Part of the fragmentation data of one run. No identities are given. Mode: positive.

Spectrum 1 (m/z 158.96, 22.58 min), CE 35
90.93,5.1%
96.95,61.7%
107.05,48.9%
114.17,4.0%
114.96,10.2%
116.10,6.1%
116.94,100.0%
117.99,7.6%
129.05,6.1%
137.33,5.4%
138.27,5.0%

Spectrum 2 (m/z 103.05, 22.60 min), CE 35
59.93,76.3%
81.80,100.0%
90.77,69.4%

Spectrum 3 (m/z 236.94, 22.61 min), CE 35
85.99,6.2%
87.13,6.2%
179.25,4.2%
195.32,4.8%
196.10,48.3%
208.26,5.0%
214.00,12.5%
218.98,100.0%
221.15,7.7%
222.17,12.9%
236.96,29.1%

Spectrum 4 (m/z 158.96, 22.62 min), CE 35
91.03,4.4%
97.03,65.8%
107.01,54.5%
115.00,12.7%
116.15,5.2%
116.96,100.0%
117.92,7.1%
128.97,5.0%
137.56,8.2%
146.36,5.5%

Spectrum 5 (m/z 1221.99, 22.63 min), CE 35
766.06,8.4%
778.05,9.9%
867.08,4.2%
878.10,28.8%
878.98,9.7%
890.03,22.5%
977.99,19.3%
979.02,13.7%
989.96,51.4%
991.09,13.0%
1069.99,5.7%
1089.98,100.0%
1091.09,23.2%
1221.99,53.1%

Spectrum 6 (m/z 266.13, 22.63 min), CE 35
195.16,100.0%
196.26,5.3%
210.24,9.8%
224.21,20.0%
225.05,4.3%
237.19,7.7%
238.37,23.3%
248.29,7.5%
251.06,12.5%
266.23,11.9%

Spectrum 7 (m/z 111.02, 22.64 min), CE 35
90.18,100.0%
98.81,27.0%
99.44,39.4%

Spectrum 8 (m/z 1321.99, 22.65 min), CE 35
766.12,4.8%
877.97,20.8%
878.95,5.4%
977.99,31.2%
979.12,9.4%
990.01,29.7%
1070.02,4.6%
1077.94,9.4%
1079.08,5.0%
1090.05,60.7%
1091.08,14.2%
1189.95,100.0%
1191.01,25.0%
1322.00,72.7%

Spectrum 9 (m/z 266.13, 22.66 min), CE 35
195.14,100.0%
196.25,18.0%
209.16,15.5%
223.18,12.0%
224.14,28.5%
225.07,15.2%
237.26,16.2%
238.24,18.4%
247.15,33.2%
248.23,15.9%
249.20,30.2%
250.32,13.0%
251.20,14.6%
266.19,12.8%

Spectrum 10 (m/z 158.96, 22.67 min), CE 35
90.95,12.2%
96.96,100.0%
106.98,6.0%
113.06,5.5%
115.00,18.3%
116.93,10.6%
117.96,13.3%
128.97,11.6%
137.93,4.5%

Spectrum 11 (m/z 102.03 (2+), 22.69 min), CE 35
60.02,79.0%
81.87,100.0%
90.74,61.1%
102.26,4.0%

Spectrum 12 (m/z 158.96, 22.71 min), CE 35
91.01,12.5%
96.91,100.0%
106.93,6.8%
112.93,5.6%
115.04,21.2%
116.96,8.2%
118.02,15.4%
128.90,10.3%
137.98,4.2%
146.73,4.7%
147.50,4.3%

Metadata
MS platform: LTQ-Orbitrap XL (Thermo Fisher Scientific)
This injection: blank injection
Data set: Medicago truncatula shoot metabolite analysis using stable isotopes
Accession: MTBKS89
